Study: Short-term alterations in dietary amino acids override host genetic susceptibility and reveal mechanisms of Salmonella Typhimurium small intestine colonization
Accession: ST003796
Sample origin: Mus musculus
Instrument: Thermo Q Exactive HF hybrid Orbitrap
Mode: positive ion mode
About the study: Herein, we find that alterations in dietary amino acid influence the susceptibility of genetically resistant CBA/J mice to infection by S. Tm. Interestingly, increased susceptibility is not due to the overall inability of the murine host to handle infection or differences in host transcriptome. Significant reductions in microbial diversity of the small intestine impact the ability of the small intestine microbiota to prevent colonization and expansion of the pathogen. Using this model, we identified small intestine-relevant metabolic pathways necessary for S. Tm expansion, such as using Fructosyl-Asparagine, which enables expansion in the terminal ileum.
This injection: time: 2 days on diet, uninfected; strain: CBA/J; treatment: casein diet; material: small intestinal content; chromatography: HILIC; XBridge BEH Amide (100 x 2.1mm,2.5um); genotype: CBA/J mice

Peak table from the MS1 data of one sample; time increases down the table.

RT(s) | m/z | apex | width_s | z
473 | 274.139 | 3.1e5 | 10 | -
473 | 595.356 | 6.3e5 | 5 | 1
473 | 556.803 | 3.7e5 | 5 | 2
473 | 88.040 | 4.3e5 | 1 | -
474 | 206.102 | 3.4e6 | 3 | -
474 | 191.103 | 7.8e5 | 2 | -
474 | 660.429 | 6.4e5 | 4 | 1
474 | 162.076 | 7.3e5 | 49 | -
474 | 118.086 | 9.6e5 | 2 | -
474 | 416.286 | 6.0e5 | 6 | -
474 | 352.198 | 4.8e5 | 11 | -
475 | 102.055 | 1.2e6 | 3 | -
475 | 416.193 | 9.8e5 | 17 | -
475 | 188.092 | 3.8e5 | 14 | -
475 | 287.117 | 1.2e6 | 4 | 1
475 | 357.249 | 4.7e5 | 16 | -
475 | 365.218 | 4.5e5 | 4 | 1
475 | 88.040 | 1.2e6 | 4 | 1
475 | 191.103 | 9.2e5 | 1 | 1
476 | 538.264 | 1.0e6 | 5 | 2
476 | 468.256 | 5.4e5 | 4 | -
476 | 672.335 | 3.2e5 | 8 | -
476 | 266.123 | 1.4e6 | 12 | 1
476 | 333.177 | 4.8e5 | 4 | -
476 | 229.118 | 3.0e5 | 7 | -
476 | 490.176 | 4.6e5 | 4 | 1
476 | 244.093 | 3.0e5 | 4 | 1
476 | 374.203 | 3.0e5 | 4 | 1
476 | 333.192 | 7.5e5 | 4 | 1
476 | 396.185 | 3.3e5 | 4 | 1
477 | 200.103 | 7.9e5 | 3 | 1
477 | 258.117 | 3.5e5 | 4 | -
477 | 162.076 | 1.1e6 | 6 | -
477 | 104.107 | 6.5e5 | 2 | -
477 | 448.166 | 5.6e5 | 3 | 1
477 | 677.298 | 3.7e5 | 5 | 1
477 | 359.240 | 3.5e5 | 6 | -
478 | 788.414 | 4.5e5 | 6 | 1
478 | 219.098 | 9.6e5 | 5 | 1
478 | 118.086 | 9.1e5 | 2 | -
478 | 360.150 | 8.9e5 | 5 | -
478 | 369.078 | 7.1e5 | 5 | 1
478 | 200.103 | 5.8e5 | 2 | -
478 | 360.187 | 5.8e5 | 7 | -
478 | 368.229 | 3.3e5 | 5 | -
478 | 280.092 | 2.1e6 | 6 | 1
478 | 104.107 | 8.8e5 | 4 | -
478 | 622.208 | 7.0e5 | 4 | 1
478 | 382.169 | 6.7e5 | 6 | 1
479 | 198.124 | 1.3e6 | 1 | -
479 | 481.215 | 4.2e5 | 5 | 1
479 | 565.334 | 5.3e5 | 5 | 1
479 | 700.351 | 3.8e5 | 5 | 1
479 | 435.208 | 3.3e5 | 6 | -
479 | 455.177 | 3.1e5 | 5 | 1
479 | 448.259 | 1.1e6 | 5 | -
479 | 390.198 | 3.0e5 | 5 | 1
480 | 356.181 | 1.3e6 | 5 | 1
480 | 551.284 | 3.8e5 | 3 | -
480 | 475.177 | 6.2e5 | 4 | 1
480 | 198.124 | 2.5e6 | 2 | -
481 | 118.086 | 8.9e5 | 2 | -
481 | 653.830 | 3.0e5 | 5 | -
481 | 545.340 | 5.1e5 | 4 | -
481 | 258.119 | 3.2e5 | 3 | -
481 | 198.124 | 2.5e6 | 2 | 1
481 | 87.056 | 1.4e6 | 5 | 1
481 | 116.034 | 9.3e5 | 5 | -
481 | 177.087 | 5.2e5 | 1 | -
481 | 496.090 | 3.4e5 | 6 | 1
482 | 397.169 | 3.8e5 | 5 | -
482 | 276.119 | 3.6e5 | 4 | 1
482 | 688.387 | 8.1e5 | 4 | 1
482 | 364.036 | 3.4e5 | 17 | -
482 | 118.086 | 9.1e5 | 2 | -
482 | 375.187 | 5.4e5 | 6 | -
482 | 260.197 | 2.8e6 | 5 | 1
483 | 342.127 | 4.2e5 | 4 | 1
483 | 320.145 | 1.0e6 | 5 | -
483 | 359.265 | 9.2e5 | 5 | 1
483 | 491.247 | 7.3e5 | 5 | -
483 | 177.025 | 3.6e5 | 8 | -
483 | 361.171 | 1.3e6 | 6 | 1
484 | 461.214 | 3.9e5 | 4 | -
484 | 288.203 | 1.1e6 | 8 | 1
484 | 406.132 | 4.9e5 | 5 | 1
484 | 177.087 | 2.1e6 | 4 | 1
485 | 118.086 | 9.5e5 | 29 | -
485 | 199.069 | 6.1e5 | 4 | 1
485 | 162.076 | 1.3e6 | 7 | -
486 | 176.103 | 1.0e6 | 1 | -
486 | 269.161 | 7.1e5 | 5 | 1
486 | 423.235 | 5.1e5 | 6 | -
486 | 112.087 | 1.6e6 | 5 | 1
486 | 95.061 | 5.2e5 | 6 | 1
486 | 304.150 | 4.4e5 | 7 | 1
486 | 226.080 | 1.6e6 | 6 | 1
487 | 252.095 | 8.6e5 | 6 | -
487 | 433.204 | 3.5e5 | 4 | 1
487 | 204.098 | 1.4e6 | 6 | 1
488 | 319.140 | 1.4e6 | 5 | -
488 | 333.192 | 4.0e5 | 5 | 1
489 | 405.209 | 7.6e5 | 4 | 1
489 | 221.113 | 6.5e5 | 5 | -
489 | 326.182 | 4.6e5 | 6 | -
489 | 461.753 | 3.1e5 | 5 | -
489 | 435.208 | 3.0e5 | 6 | 1
490 | 462.219 | 9.0e5 | 5 | 1
490 | 492.230 | 3.8e5 | 4 | 1
490 | 113.071 | 3.2e5 | 6 | -
490 | 198.085 | 2.7e6 | 6 | -
490 | 391.182 | 7.7e5 | 5 | 1
490 | 585.372 | 4.9e5 | 7 | -
491 | 162.076 | 1.2e6 | 4 | -
491 | 334.161 | 1.5e6 | 5 | 1
491 | 473.308 | 4.6e5 | 6 | 1
492 | 256.148 | 7.6e5 | 5 | 1
492 | 260.197 | 1.5e6 | 6 | 1
493 | 393.198 | 3.4e5 | 6 | -
493 | 716.321 | 3.8e5 | 5 | 1
493 | 509.272 | 3.3e5 | 5 | 1
494 | 501.194 | 1.4e6 | 4 | 1
494 | 405.198 | 7.4e5 | 5 | 1
494 | 523.176 | 5.4e5 | 5 | 1
494 | 345.177 | 3.0e5 | 8 | -
494 | 271.090 | 5.4e5 | 5 | 1
495 | 295.184 | 6.2e5 | 5 | -
495 | 515.775 | 6.1e5 | 6 | 2
495 | 133.061 | 8.2e5 | 8 | -
495 | 331.234 | 4.5e5 | 4 | 1
495 | 450.219 | 3.7e5 | 5 | 1
495 | 179.103 | 3.1e5 | 4 | -
496 | 219.098 | 2.6e6 | 5 | 1
496 | 365.174 | 5.9e5 | 6 | 1
496 | 349.160 | 3.2e5 | 21 | 1
496 | 202.069 | 2.2e6 | 4 | -
496 | 144.066 | 7.9e5 | 6 | 1
496 | 85.029 | 7.1e5 | 6 | -
496 | 145.050 | 6.6e5 | 5 | 1
496 | 97.029 | 5.6e5 | 5 | 1
497 | 269.161 | 2.2e6 | 4 | 1
497 | 216.063 | 1.1e6 | 4 | 1
497 | 546.308 | 1.1e6 | 4 | -
497 | 446.297 | 8.9e5 | 4 | -
497 | 347.156 | 5.4e5 | 4 | 1
497 | 528.266 | 5.0e5 | 9 | -
497 | 772.347 | 4.4e5 | 5 | 1
497 | 127.039 | 3.2e5 | 6 | -
497 | 540.314 | 7.0e5 | 4 | 1
497 | 441.155 | 5.4e5 | 5 | 1
497 | 181.090 | 4.0e5 | 6 | -
497 | 522.203 | 8.5e5 | 5 | -
497 | 464.254 | 3.8e5 | 5 | -
498 | 375.187 | 1.1e6 | 5 | 1
498 | 545.329 | 1.0e6 | 4 | 1
498 | 397.169 | 4.9e5 | 4 | -
498 | 345.224 | 3.3e5 | 5 | 1
498 | 612.856 | 2.8e6 | 5 | 2
498 | 219.134 | 1.9e6 | 5 | 1
498 | 519.203 | 3.1e5 | 4 | 1
499 | 177.087 | 1.7e6 | 6 | 1
499 | 292.085 | 5.3e5 | 5 | 1
500 | 802.430 | 6.6e5 | 5 | -
500 | 374.156 | 5.1e5 | 6 | -
500 | 306.129 | 3.8e5 | 5 | 1
500 | 787.383 | 3.8e5 | 6 | 1
500 | 410.165 | 7.3e5 | 5 | -
500 | 474.292 | 6.1e5 | 5 | -
501 | 388.182 | 3.2e5 | 7 | 1
501 | 205.082 | 1.9e6 | 6 | -
501 | 162.076 | 1.8e6 | 2 | -
501 | 227.064 | 6.0e5 | 5 | 1
501 | 487.230 | 4.7e5 | 5 | 1
501 | 417.245 | 3.0e5 | 6 | 1
501 | 249.108 | 2.4e6 | 6 | 1
501 | 260.197 | 1.8e6 | 5 | 1
501 | 732.337 | 4.6e5 | 4 | 2
502 | 708.878 | 5.1e5 | 6 | 2
502 | 188.176 | 2.5e6 | 3 | 1
502 | 253.079 | 5.6e5 | 5 | -
503 | 162.076 | 1.5e6 | 1 | -
503 | 277.103 | 1.2e6 | 6 | 1
503 | 595.196 | 3.0e5 | 6 | 1
503 | 428.220 | 1.9e6 | 5 | 1
503 | 240.095 | 3.4e5 | 4 | 1
504 | 354.213 | 3.4e5 | 5 | 1
504 | 203.150 | 2.8e6 | 5 | 1
504 | 428.721 | 7.5e5 | 5 | 2
504 | 855.431 | 3.3e5 | 5 | 1
504 | 708.225 | 3.5e5 | 10 | -
505 | 325.113 | 4.3e5 | 15 | 1
505 | 218.114 | 1.4e6 | 5 | 1
505 | 797.347 | 8.5e5 | 6 | 2
505 | 291.068 | 5.0e5 | 6 | -
506 | 151.626 | 1.8e6 | 6 | -
506 | 434.188 | 3.4e5 | 6 | -
506 | 558.361 | 8.4e5 | 5 | 1
506 | 230.114 | 7.5e5 | 5 | 1
506 | 306.159 | 3.1e5 | 5 | 1
507 | 235.092 | 6.0e5 | 4 | -
507 | 333.140 | 3.8e5 | 8 | -
507 | 600.371 | 1.4e6 | 5 | -
507 | 187.071 | 9.6e5 | 9 | 1
507 | 743.404 | 9.2e5 | 6 | -
508 | 204.098 | 3.1e6 | 5 | 1
508 | 186.087 | 7.5e5 | 4 | 1
508 | 428.287 | 2.0e6 | 7 | 1
508 | 287.135 | 1.2e6 | 4 | 1
508 | 331.234 | 1.0e6 | 5 | 1
508 | 348.140 | 9.4e5 | 5 | -
508 | 682.286 | 7.6e5 | 5 | 2
508 | 372.206 | 5.8e5 | 6 | 2
508 | 601.375 | 3.7e5 | 5 | 1
508 | 278.135 | 7.6e5 | 6 | -
508 | 326.182 | 5.9e5 | 14 | -
508 | 665.298 | 4.2e5 | 5 | 1
508 | 744.409 | 3.0e5 | 4 | -
508 | 116.034 | 7.0e5 | 6 | -
509 | 88.040 | 1.2e6 | 6 | 1
509 | 277.122 | 5.8e5 | 4 | -
509 | 259.092 | 3.2e5 | 11 | -
509 | 707.221 | 1.3e6 | 9 | -
509 | 322.161 | 3.7e5 | 4 | 1
509 | 476.161 | 2.9e6 | 6 | 1
509 | 317.218 | 2.4e6 | 5 | 1
509 | 234.097 | 6.3e5 | 16 | -
509 | 319.161 | 3.3e5 | 6 | -
510 | 252.108 | 7.3e5 | 14 | 1
510 | 351.158 | 5.7e5 | 9 | -
510 | 312.166 | 5.0e5 | 7 | 1
510 | 573.324 | 3.3e5 | 6 | 1
510 | 402.271 | 3.1e5 | 5 | -
511 | 287.117 | 4.8e5 | 5 | 1
511 | 382.077 | 3.4e5 | 4 | -
512 | 261.200 | 6.0e5 | 5 | -
512 | 205.082 | 7.1e5 | 5 | -
512 | 671.200 | 4.2e5 | 5 | 1
513 | 286.163 | 4.4e5 | 5 | 2
513 | 462.219 | 3.4e6 | 5 | 1
513 | 475.241 | 2.8e6 | 5 | 1
513 | 484.201 | 2.3e6 | 5 | 1
513 | 571.320 | 1.8e6 | 6 | 1
513 | 163.071 | 1.2e6 | 4 | 1
513 | 288.228 | 9.6e5 | 5 | 1
513 | 343.234 | 4.1e5 | 9 | 1
514 | 384.188 | 1.2e6 | 6 | 1
514 | 343.123 | 4.6e5 | 8 | 1
514 | 383.204 | 3.1e5 | 6 | 1
514 | 278.153 | 4.2e5 | 5 | 1
514 | 332.145 | 3.1e5 | 11 | 1
514 | 781.258 | 4.0e5 | 4 | 1
514 | 472.229 | 3.3e5 | 5 | -
515 | 207.098 | 2.1e6 | 5 | -
515 | 361.244 | 1.3e6 | 8 | 1
515 | 434.187 | 1.5e6 | 5 | 1
515 | 550.198 | 4.0e5 | 5 | -
515 | 440.145 | 3.3e5 | 5 | 1
515 | 415.193 | 3.2e5 | 5 | -
515 | 437.175 | 3.0e5 | 5 | -
515 | 274.187 | 1.8e6 | 5 | 1
515 | 408.224 | 3.2e5 | 5 | -
516 | 346.172 | 9.2e5 | 5 | 1
516 | 446.261 | 3.1e5 | 5 | 1
516 | 439.142 | 2.0e6 | 5 | -
516 | 487.299 | 3.4e5 | 5 | -
516 | 598.282 | 7.1e5 | 4 | 1
516 | 347.229 | 3.0e5 | 7 | 1
517 | 389.239 | 9.5e5 | 6 | 1
517 | 206.152 | 4.7e5 | 8 | 2
517 | 652.817 | 3.0e5 | 5 | 2
517 | 345.177 | 4.7e5 | 5 | -
517 | 255.134 | 3.6e5 | 6 | -
517 | 654.317 | 3.2e5 | 7 | 1
518 | 235.092 | 1.4e6 | 5 | 1
518 | 248.124 | 1.3e6 | 5 | -
518 | 170.092 | 5.9e5 | 10 | -
518 | 216.098 | 4.5e5 | 5 | 1
518 | 217.082 | 3.2e5 | 5 | -
518 | 332.156 | 1.6e6 | 5 | 1
518 | 256.090 | 1.5e6 | 5 | 1
518 | 212.064 | 1.4e6 | 5 | 1
518 | 190.082 | 1.3e6 | 5 | -
519 | 418.266 | 3.3e5 | 6 | -
519 | 168.077 | 3.0e5 | 12 | -
520 | 460.276 | 7.9e5 | 5 | 1
520 | 284.085 | 7.5e5 | 5 | 1
520 | 571.283 | 6.1e5 | 5 | 1
520 | 874.415 | 3.5e5 | 4 | 1
520 | 259.086 | 3.5e5 | 5 | 1
521 | 319.140 | 5.3e5 | 5 | -
521 | 262.103 | 2.0e6 | 6 | 1
522 | 338.182 | 8.8e5 | 6 | 1
522 | 246.181 | 2.1e6 | 3 | 1
522 | 369.250 | 4.2e5 | 6 | -
522 | 175.144 | 1.9e6 | 1 | -
522 | 357.249 | 6.5e5 | 7 | -
522 | 185.129 | 4.5e5 | 6 | -
523 | 189.135 | 8.5e5 | 5 | -
523 | 179.129 | 6.9e5 | 6 | 2
523 | 412.219 | 1.1e6 | 6 | -
524 | 317.218 | 1.7e6 | 5 | 1
524 | 394.182 | 4.8e5 | 5 | 1
524 | 265.129 | 4.4e5 | 6 | 1
524 | 188.139 | 4.5e5 | 5 | 1
524 | 161.128 | 1.6e6 | 5 | -
524 | 126.091 | 4.1e5 | 6 | -
524 | 1016.034 | 4.1e5 | 11 | 2
524 | 356.193 | 5.1e5 | 7 | -
525 | 1007.521 | 8.8e5 | 11 | -
525 | 143.118 | 3.1e5 | 5 | -
525 | 317.145 | 3.4e5 | 10 | -
525 | 299.085 | 1.4e6 | 6 | 1
525 | 278.153 | 8.1e5 | 5 | 1
526 | 351.176 | 1.6e6 | 22 | 1
526 | 1008.023 | 8.5e5 | 11 | 2
526 | 553.199 | 6.4e5 | 4 | 1
526 | 306.129 | 4.8e5 | 6 | 1
526 | 575.180 | 3.8e5 | 5 | 1
526 | 420.197 | 4.8e5 | 6 | 1
527 | 163.071 | 1.6e6 | 2 | -
527 | 106.050 | 3.1e5 | 5 | -
527 | 304.150 | 2.3e6 | 5 | 1
527 | 235.092 | 1.3e6 | 5 | 1
527 | 445.277 | 3.2e5 | 6 | 1
527 | 217.082 | 7.1e5 | 6 | -
527 | 308.091 | 5.8e5 | 6 | 1
527 | 145.061 | 5.0e5 | 4 | -
527 | 163.071 | 1.7e6 | 3 | 1
527 | 134.045 | 8.0e5 | 13 | -
528 | 258.108 | 9.3e5 | 5 | -
528 | 204.098 | 1.6e6 | 4 | 1
528 | 310.176 | 2.0e6 | 5 | 1
528 | 298.101 | 7.0e5 | 6 | 1
529 | 205.082 | 2.9e6 | 2 | 1
529 | 274.187 | 2.6e6 | 5 | 1
529 | 272.135 | 6.9e5 | 4 | -
529 | 226.080 | 6.6e5 | 5 | 1
529 | 326.182 | 4.1e5 | 5 | 1
529 | 373.171 | 3.7e5 | 5 | 1
529 | 752.330 | 3.2e5 | 5 | -
529 | 312.166 | 4.3e5 | 7 | -
529 | 347.229 | 1.5e6 | 5 | 1
530 | 401.160 | 8.0e5 | 5 | 1
530 | 377.166 | 4.7e5 | 5 | -
530 | 246.181 | 2.8e6 | 5 | -
530 | 527.753 | 4.7e5 | 5 | 1
531 | 388.255 | 9.8e5 | 5 | 1
531 | 374.240 | 1.8e6 | 5 | 1
531 | 249.108 | 1.3e6 | 5 | 1
531 | 415.193 | 1.0e6 | 5 | 1
531 | 221.077 | 4.5e5 | 4 | 1
531 | 247.184 | 3.5e5 | 5 | -
532 | 234.108 | 1.8e6 | 5 | 1
532 | 305.145 | 5.7e5 | 8 | -
532 | 364.135 | 3.5e5 | 5 | -
533 | 347.156 | 5.5e5 | 5 | 1
533 | 275.135 | 2.7e6 | 5 | 1
533 | 389.239 | 5.4e5 | 5 | 1
533 | 336.140 | 3.8e5 | 5 | -
533 | 264.119 | 3.1e5 | 7 | -
533 | 378.150 | 6.2e5 | 6 | 1
534 | 444.258 | 5.6e5 | 14 | -
534 | 317.218 | 5.0e5 | 5 | 1
534 | 419.269 | 3.3e5 | 5 | -
534 | 438.234 | 1.3e6 | 7 | 1
534 | 406.145 | 1.2e6 | 6 | 1
535 | 418.266 | 1.6e6 | 6 | -
535 | 235.119 | 3.2e5 | 6 | 1
536 | 248.088 | 5.9e5 | 5 | 1
536 | 341.107 | 4.0e5 | 6 | 1
536 | 303.202 | 4.9e5 | 5 | -
536 | 445.277 | 3.1e5 | 5 | -
536 | 365.105 | 7.9e5 | 5 | 1
536 | 319.125 | 9.8e5 | 5 | 1
536 | 531.313 | 6.2e5 | 5 | 1
537 | 375.235 | 3.1e5 | 5 | 1
538 | 161.128 | 1.3e6 | 2 | 1
538 | 360.150 | 1.0e6 | 6 | 1
538 | 472.747 | 3.1e5 | 5 | 2
538 | 191.066 | 4.0e5 | 11 | -
538 | 333.140 | 8.4e5 | 10 | 1
538 | 476.271 | 4.9e5 | 5 | -
539 | 446.272 | 5.0e5 | 5 | -
539 | 246.181 | 2.1e6 | 2 | 1
539 | 276.192 | 3.1e5 | 5 | -
540 | 522.203 | 2.6e6 | 6 | 1
540 | 162.076 | 5.1e5 | 19 | -
540 | 961.447 | 5.5e5 | 5 | -
541 | 433.204 | 5.7e5 | 4 | 1
541 | 193.082 | 1.4e6 | 2 | 1
541 | 262.103 | 7.2e5 | 5 | 1
541 | 401.178 | 1.7e6 | 5 | 1
542 | 444.281 | 4.0e5 | 7 | 1
542 | 371.229 | 3.7e5 | 6 | -
542 | 234.108 | 1.1e6 | 5 | -
542 | 292.114 | 7.9e5 | 6 | -
542 | 212.064 | 4.6e5 | 4 | 1
542 | 519.302 | 4.0e5 | 10 | -
542 | 190.082 | 9.6e5 | 4 | 1
542 | 118.086 | 9.0e5 | 35 | -
